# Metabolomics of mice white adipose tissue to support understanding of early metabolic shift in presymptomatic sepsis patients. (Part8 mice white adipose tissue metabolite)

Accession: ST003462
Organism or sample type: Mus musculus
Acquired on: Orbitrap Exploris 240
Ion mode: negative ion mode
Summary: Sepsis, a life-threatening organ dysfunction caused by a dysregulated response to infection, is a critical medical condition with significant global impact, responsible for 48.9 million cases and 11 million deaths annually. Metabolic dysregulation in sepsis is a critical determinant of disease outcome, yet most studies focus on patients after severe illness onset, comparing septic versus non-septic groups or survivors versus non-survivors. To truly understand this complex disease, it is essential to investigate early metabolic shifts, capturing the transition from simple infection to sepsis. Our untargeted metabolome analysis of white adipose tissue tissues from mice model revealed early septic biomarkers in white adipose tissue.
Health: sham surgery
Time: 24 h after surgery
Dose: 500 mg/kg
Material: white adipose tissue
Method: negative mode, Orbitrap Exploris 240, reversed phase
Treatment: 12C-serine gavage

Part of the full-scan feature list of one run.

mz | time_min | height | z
463.890 | 10.99 | 3.6e4 | -
89.941 | 10.99 | 3.3e4 | -
209.928 | 10.99 | 3.1e4 | -
398.887 | 10.99 | 2.9e4 | -
384.874 | 11.00 | 4.3e4 | -
147.939 | 11.00 | 3.7e4 | -
324.846 | 11.00 | 3.3e4 | -
154.974 | 11.00 | 3.1e4 | -
327.906 | 11.01 | 3.5e4 | -
289.895 | 11.03 | 4.6e4 | -
557.871 | 11.03 | 4.2e4 | -
271.228 | 11.03 | 3.8e4 | -
141.936 | 11.03 | 3.3e4 | -
204.897 | 11.03 | 2.9e4 | -
130.984 | 11.04 | 3.7e4 | -
333.864 | 11.04 | 3.4e4 | -
187.098 | 11.04 | 3.0e4 | -
624.755 | 11.05 | 5.2e4 | -
214.880 | 11.05 | 3.7e4 | -
157.863 | 11.05 | 3.5e4 | -
477.778 | 11.05 | 3.3e4 | -
102.934 | 11.06 | 7.0e4 | -
515.823 | 11.06 | 4.3e4 | -
124.891 | 11.06 | 3.8e4 | -
156.895 | 11.06 | 3.4e4 | -
215.862 | 11.06 | 2.8e4 | -
539.825 | 11.06 | 2.7e4 | -
517.779 | 11.07 | 4.3e4 | -
149.004 | 11.07 | 4.1e4 | -
343.893 | 11.07 | 3.4e4 | -
507.876 | 11.07 | 3.4e4 | -
348.839 | 11.07 | 3.3e4 | -
330.827 | 11.07 | 3.3e4 | -
450.842 | 11.07 | 2.9e4 | -
790.696 | 11.08 | 3.4e4 | -
112.988 | 11.09 | 4.5e4 | -
617.768 | 11.09 | 4.0e4 | -
216.870 | 11.09 | 3.4e4 | -
146.942 | 11.09 | 2.7e4 | -
131.944 | 11.10 | 3.7e4 | -
186.934 | 11.10 | 3.6e4 | -
251.915 | 11.10 | 3.0e4 | -
690.694 | 11.10 | 2.8e4 | -
778.710 | 11.11 | 3.4e4 | -
598.854 | 11.11 | 2.8e4 | -
320.833 | 11.12 | 3.6e4 | -
147.942 | 11.12 | 3.6e4 | -
392.894 | 11.12 | 3.1e4 | -
264.889 | 11.12 | 3.1e4 | -
538.801 | 11.13 | 3.9e4 | -
463.890 | 11.13 | 3.7e4 | -
274.960 | 11.13 | 3.5e4 | -
330.899 | 11.13 | 3.1e4 | -
204.974 | 11.13 | 3.1e4 | -
237.959 | 11.13 | 3.1e4 | -
166.994 | 11.13 | 2.8e4 | -
388.890 | 11.13 | 2.8e4 | -
236.920 | 11.16 | 3.2e4 | -
128.871 | 11.16 | 3.2e4 | -
192.890 | 11.16 | 3.1e4 | -
178.904 | 11.17 | 3.8e4 | -
678.797 | 11.17 | 2.8e4 | -
174.961 | 11.17 | 2.8e4 | -
455.787 | 11.18 | 2.8e4 | -
227.887 | 11.18 | 2.7e4 | -
611.717 | 11.19 | 4.0e4 | -
325.907 | 11.19 | 3.8e4 | -
407.879 | 11.19 | 3.3e4 | -
582.881 | 11.19 | 3.1e4 | -
174.951 | 11.20 | 3.7e4 | -
182.902 | 11.20 | 3.7e4 | -
214.926 | 11.20 | 3.5e4 | -
343.893 | 11.20 | 3.4e4 | -
117.000 | 11.20 | 3.0e4 | -
260.902 | 11.20 | 2.9e4 | -
530.792 | 11.21 | 3.2e4 | -
170.833 | 11.21 | 2.9e4 | -
556.720 | 11.22 | 4.0e4 | -
748.724 | 11.22 | 3.7e4 | -
365.884 | 11.22 | 3.3e4 | -
276.896 | 11.22 | 3.2e4 | -
100.905 | 11.22 | 3.0e4 | -
223.901 | 11.23 | 1.2e5 | -
358.841 | 11.23 | 4.7e4 | -
333.865 | 11.23 | 3.1e4 | -
102.934 | 11.24 | 7.8e4 | -
288.937 | 11.24 | 3.8e4 | -
89.941 | 11.24 | 3.5e4 | -
290.890 | 11.24 | 3.0e4 | -
236.880 | 11.24 | 2.9e4 | -
418.846 | 11.24 | 2.8e4 | -
321.872 | 11.25 | 4.3e4 | -
463.890 | 11.25 | 3.9e4 | -
446.833 | 11.25 | 3.3e4 | -
256.921 | 11.25 | 3.2e4 | -
357.922 | 11.27 | 4.1e4 | -
156.895 | 11.27 | 3.7e4 | -
238.858 | 11.27 | 3.7e4 | -
147.942 | 11.27 | 3.6e4 | -
319.890 | 11.27 | 3.5e4 | -
557.870 | 11.27 | 3.4e4 | -
101.981 | 11.27 | 3.1e4 | -
477.779 | 11.27 | 2.8e4 | -
679.705 | 11.27 | 2.7e4 | -
83.931 | 11.28 | 4.9e4 | -
426.829 | 11.28 | 4.7e4 | -
127.942 | 11.28 | 4.5e4 | -
184.890 | 11.28 | 4.2e4 | -
271.874 | 11.28 | 4.1e4 | -
398.887 | 11.28 | 3.9e4 | -
312.837 | 11.28 | 3.3e4 | -
284.878 | 11.28 | 3.3e4 | -
488.808 | 11.28 | 3.0e4 | -
228.897 | 11.28 | 2.8e4 | -
219.951 | 11.29 | 1.1e5 | -
178.904 | 11.29 | 4.0e4 | -
690.750 | 11.29 | 3.8e4 | -
305.870 | 11.29 | 3.7e4 | -
522.776 | 11.30 | 3.2e4 | -
167.924 | 11.30 | 2.7e4 | -
262.858 | 11.31 | 3.4e4 | -
327.906 | 11.31 | 3.4e4 | -
141.936 | 11.31 | 3.0e4 | -
403.849 | 11.31 | 2.8e4 | -
747.691 | 11.32 | 5.7e4 | -
598.854 | 11.32 | 4.0e4 | -
766.695 | 11.32 | 4.0e4 | -
481.793 | 11.32 | 3.9e4 | -
367.877 | 11.32 | 3.0e4 | -
344.864 | 11.32 | 2.8e4 | -
290.890 | 11.33 | 3.2e4 | -
186.888 | 11.33 | 2.7e4 | -
507.876 | 11.34 | 3.5e4 | -
517.779 | 11.35 | 3.7e4 | -
348.839 | 11.35 | 3.6e4 | -
285.853 | 11.35 | 3.4e4 | -
218.868 | 11.35 | 3.3e4 | -
173.876 | 11.35 | 3.2e4 | -
162.934 | 11.35 | 3.1e4 | -
174.865 | 11.35 | 3.1e4 | -
407.879 | 11.35 | 2.9e4 | -
324.846 | 11.35 | 2.9e4 | -
187.098 | 11.35 | 2.9e4 | -
102.934 | 11.36 | 8.0e4 | -
314.848 | 11.36 | 3.0e4 | -
793.690 | 11.37 | 4.4e4 | -
557.814 | 11.37 | 3.9e4 | -
778.711 | 11.37 | 3.2e4 | -
394.817 | 11.37 | 3.2e4 | -
602.766 | 11.37 | 2.8e4 | -
156.895 | 11.39 | 3.8e4 | -
223.901 | 11.40 | 1.2e5 | -
519.779 | 11.40 | 4.5e4 | -
202.929 | 11.40 | 3.5e4 | -
744.784 | 11.40 | 3.1e4 | -
166.920 | 11.40 | 2.7e4 | -
216.870 | 11.41 | 4.4e4 | -
101.981 | 11.41 | 3.7e4 | -
451.808 | 11.41 | 3.6e4 | -
154.974 | 11.41 | 3.5e4 | -
550.800 | 11.41 | 3.3e4 | -
398.887 | 11.41 | 3.1e4 | -
611.717 | 11.42 | 3.4e4 | -
397.139 | 11.42 | 3.2e4 | -
220.945 | 11.42 | 2.7e4 | -
83.931 | 11.43 | 5.0e4 | -
147.947 | 11.43 | 4.9e4 | -
146.884 | 11.43 | 3.7e4 | -
414.851 | 11.43 | 3.6e4 | -
248.922 | 11.43 | 3.5e4 | -
260.902 | 11.43 | 3.3e4 | -
114.949 | 11.43 | 3.2e4 | -
437.814 | 11.43 | 3.2e4 | -
178.961 | 11.43 | 2.9e4 | -
241.914 | 11.44 | 5.6e4 | -
174.926 | 11.44 | 5.3e4 | -
223.951 | 11.44 | 4.4e4 | -
284.878 | 11.44 | 3.7e4 | -
157.863 | 11.44 | 3.2e4 | -
541.824 | 11.45 | 4.7e4 | -
556.720 | 11.45 | 4.5e4 | -
204.974 | 11.45 | 4.2e4 | -
181.907 | 11.45 | 3.8e4 | -
535.807 | 11.46 | 4.0e4 | -
748.724 | 11.46 | 3.6e4 | -
452.923 | 11.46 | 3.6e4 | -
231.871 | 11.47 | 4.7e4 | -
538.802 | 11.47 | 3.7e4 | -
132.923 | 11.47 | 3.6e4 | -
530.792 | 11.47 | 3.1e4 | -
330.827 | 11.47 | 2.8e4 | -
219.951 | 11.49 | 9.4e4 | -
333.864 | 11.49 | 4.1e4 | -
271.874 | 11.49 | 3.6e4 | -
146.942 | 11.49 | 3.0e4 | -
606.788 | 11.49 | 2.8e4 | -
123.911 | 11.49 | 2.7e4 | -
209.919 | 11.50 | 4.5e4 | -
616.768 | 11.50 | 3.7e4 | -
221.842 | 11.50 | 3.2e4 | -
189.940 | 11.50 | 3.0e4 | -
398.886 | 11.50 | 3.0e4 | -
308.864 | 11.51 | 4.2e4 | -
538.826 | 11.51 | 3.0e4 | -
318.798 | 11.52 | 4.4e4 | -
276.896 | 11.52 | 4.0e4 | -
302.874 | 11.52 | 3.9e4 | -
464.880 | 11.52 | 3.5e4 | -
608.736 | 11.52 | 3.4e4 | -
236.920 | 11.52 | 2.9e4 | -
172.894 | 11.53 | 4.8e4 | -
678.796 | 11.53 | 3.9e4 | -
251.915 | 11.53 | 3.5e4 | -
403.849 | 11.53 | 3.5e4 | -
117.000 | 11.53 | 3.0e4 | -
227.887 | 11.53 | 2.8e4 | -
216.871 | 11.54 | 3.6e4 | -
576.862 | 11.55 | 4.4e4 | -
365.884 | 11.55 | 3.3e4 | -
446.833 | 11.55 | 2.9e4 | -
611.717 | 11.55 | 2.7e4 | -
462.878 | 11.56 | 6.6e4 | -
271.228 | 11.56 | 4.0e4 | -
218.952 | 11.56 | 3.6e4 | -
320.834 | 11.56 | 3.5e4 | -
330.899 | 11.56 | 3.5e4 | -
860.678 | 11.56 | 3.4e4 | -
208.977 | 11.56 | 2.9e4 | -
483.791 | 11.57 | 3.5e4 | -
176.949 | 11.57 | 3.4e4 | -
602.766 | 11.57 | 3.0e4 | -
482.811 | 11.58 | 3.2e4 | -
617.766 | 11.58 | 3.1e4 | -
262.858 | 11.58 | 3.1e4 | -
591.762 | 11.59 | 3.4e4 | -
260.902 | 11.59 | 2.7e4 | -
219.951 | 11.61 | 1.0e5 | -
538.802 | 11.61 | 3.4e4 | -
667.705 | 11.61 | 3.4e4 | -
157.863 | 11.61 | 3.2e4 | -
455.787 | 11.61 | 2.8e4 | -
493.819 | 11.61 | 2.7e4 | -
357.922 | 11.62 | 3.6e4 | -
690.750 | 11.62 | 3.2e4 | -
641.776 | 11.63 | 2.7e4 | -
216.871 | 11.64 | 3.8e4 | -
519.778 | 11.64 | 3.4e4 | -
123.911 | 11.64 | 3.3e4 | -
251.915 | 11.64 | 3.1e4 | -
142.929 | 11.64 | 2.8e4 | -
209.919 | 11.65 | 3.5e4 | -
136.906 | 11.65 | 3.5e4 | -
147.942 | 11.65 | 3.5e4 | -
330.827 | 11.65 | 3.3e4 | -
128.871 | 11.65 | 2.9e4 | -
102.934 | 11.66 | 8.1e4 | -
507.876 | 11.66 | 4.3e4 | -
237.959 | 11.66 | 3.2e4 | -
553.876 | 11.66 | 2.7e4 | -
290.890 | 11.67 | 3.9e4 | -
131.944 | 11.67 | 3.3e4 | -
488.808 | 11.67 | 2.9e4 | -
339.233 | 11.68 | 4.0e4 | -
522.776 | 11.68 | 3.7e4 | -
238.858 | 11.68 | 3.3e4 | -
264.889 | 11.68 | 3.0e4 | -
204.897 | 11.68 | 3.0e4 | -
223.901 | 11.69 | 1.2e5 | -
468.816 | 11.69 | 4.1e4 | -
340.203 | 11.69 | 3.7e4 | -
141.936 | 11.69 | 3.6e4 | -
186.114 | 11.69 | 2.7e4 | -
219.951 | 11.70 | 7.9e4 | -
124.891 | 11.70 | 4.4e4 | -
481.793 | 11.70 | 2.8e4 | -
327.906 | 11.71 | 3.7e4 | -
166.994 | 11.71 | 3.7e4 | -
538.826 | 11.71 | 2.7e4 | -
154.974 | 11.71 | 2.7e4 | -
756.740 | 11.73 | 3.8e4 | -
333.865 | 11.73 | 3.2e4 | -
314.848 | 11.74 | 3.5e4 | -
602.765 | 11.74 | 3.1e4 | -
119.033 | 11.74 | 3.1e4 | -
186.888 | 11.74 | 3.1e4 | -
328.891 | 11.74 | 2.8e4 | -
102.934 | 11.75 | 7.3e4 | -
324.908 | 11.75 | 3.3e4 | -
407.879 | 11.75 | 3.2e4 | -
306.859 | 11.75 | 2.9e4 | -
680.058 | 11.76 | 1.3e5 | 1
670.029 | 11.76 | 7.3e4 | -
672.027 | 11.76 | 4.9e4 | -
343.893 | 11.76 | 4.4e4 | -
89.941 | 11.76 | 3.6e4 | -
330.899 | 11.76 | 3.4e4 | -
305.870 | 11.76 | 3.0e4 | -
209.918 | 11.76 | 2.9e4 | -
405.848 | 11.76 | 2.8e4 | -
324.846 | 11.76 | 2.8e4 | -
223.901 | 11.77 | 1.1e5 | -
175.962 | 11.77 | 6.1e4 | -
312.837 | 11.77 | 5.9e4 | -
302.874 | 11.77 | 3.7e4 | -
271.874 | 11.77 | 3.4e4 | -
191.946 | 11.77 | 3.1e4 | -
285.853 | 11.77 | 3.0e4 | -
224.909 | 11.78 | 5.2e4 | -
384.874 | 11.78 | 4.9e4 | -
276.896 | 11.78 | 4.4e4 | -
398.887 | 11.78 | 4.1e4 | -
264.889 | 11.78 | 3.0e4 | -
206.855 | 11.79 | 4.2e4 | -
611.717 | 11.79 | 3.1e4 | -
219.950 | 11.80 | 1.1e5 | -
102.934 | 11.80 | 8.8e4 | -
414.851 | 11.80 | 4.3e4 | -
550.800 | 11.80 | 3.9e4 | -
348.839 | 11.81 | 4.4e4 | -
394.818 | 11.81 | 3.9e4 | -
189.940 | 11.81 | 2.7e4 | -
305.860 | 11.82 | 5.5e4 | -
274.960 | 11.82 | 4.8e4 | -
176.949 | 11.82 | 4.7e4 | -
766.694 | 11.82 | 4.5e4 | -
319.890 | 11.82 | 4.1e4 | -
266.896 | 11.82 | 4.0e4 | -
778.711 | 11.82 | 3.5e4 | -
860.677 | 11.82 | 3.4e4 | -
455.786 | 11.82 | 3.0e4 | -
488.808 | 11.82 | 2.9e4 | -
324.908 | 11.84 | 3.7e4 | -
133.904 | 11.84 | 3.6e4 | -
594.838 | 11.84 | 3.4e4 | -
483.792 | 11.84 | 3.4e4 | -
452.923 | 11.85 | 4.4e4 | -
262.858 | 11.85 | 3.5e4 | -
477.778 | 11.85 | 3.5e4 | -
219.951 | 11.86 | 9.8e4 | -
257.920 | 11.86 | 4.4e4 | -
426.829 | 11.87 | 3.8e4 | -
404.955 | 11.87 | 3.4e4 | -
202.929 | 11.87 | 3.3e4 | -
507.876 | 11.87 | 3.1e4 | -
678.796 | 11.87 | 2.7e4 | -
214.926 | 11.88 | 3.2e4 | -
171.947 | 11.88 | 3.0e4 | -
518.831 | 11.89 | 4.2e4 | -
102.934 | 11.90 | 7.3e4 | -
402.867 | 11.90 | 3.9e4 | -
320.834 | 11.90 | 3.1e4 | -
147.935 | 11.90 | 3.1e4 | -
402.851 | 11.90 | 2.8e4 | -
349.866 | 11.91 | 6.3e4 | -
480.811 | 11.91 | 5.6e4 | -
488.779 | 11.91 | 3.5e4 | -
790.696 | 11.91 | 3.4e4 | -
236.920 | 11.91 | 3.2e4 | -
408.843 | 11.91 | 2.8e4 | -
251.938 | 11.92 | 4.3e4 | -
793.691 | 11.92 | 3.9e4 | -
305.870 | 11.92 | 3.6e4 | -
557.871 | 11.92 | 3.5e4 | -
246.908 | 11.92 | 2.8e4 | -
145.923 | 11.93 | 7.4e4 | -
201.867 | 11.93 | 4.6e4 | -
174.926 | 11.93 | 4.4e4 | -
228.897 | 11.93 | 3.7e4 | -
162.933 | 11.93 | 3.2e4 | -
860.678 | 11.93 | 3.0e4 | -
525.772 | 11.93 | 2.7e4 | -
588.819 | 11.95 | 5.0e4 | -
158.939 | 11.95 | 4.7e4 | -
146.884 | 11.95 | 3.9e4 | -
306.908 | 11.95 | 3.9e4 | -
235.827 | 11.95 | 3.8e4 | -
237.959 | 11.95 | 3.5e4 | -
218.952 | 11.95 | 3.3e4 | -
328.891 | 11.95 | 3.3e4 | -
480.793 | 11.95 | 2.7e4 | -
446.833 | 11.96 | 3.1e4 | -
365.884 | 11.97 | 3.5e4 | -
321.872 | 11.97 | 3.2e4 | -
324.908 | 11.97 | 3.1e4 | -
276.896 | 11.97 | 3.1e4 | -
189.889 | 11.97 | 2.9e4 | -
225.799 | 11.97 | 2.8e4 | -
174.961 | 11.97 | 2.7e4 | -
417.849 | 11.98 | 3.6e4 | -
594.838 | 11.98 | 3.6e4 | -
591.762 | 11.98 | 3.0e4 | -
219.951 | 11.99 | 1.1e5 | -
285.853 | 11.99 | 3.4e4 | -
319.890 | 11.99 | 3.4e4 | -
244.884 | 11.99 | 3.4e4 | -
223.902 | 12.00 | 1.2e5 | -
380.922 | 12.00 | 4.8e4 | -
517.779 | 12.00 | 3.5e4 | -
256.921 | 12.00 | 3.4e4 | -
321.889 | 12.00 | 3.1e4 | -
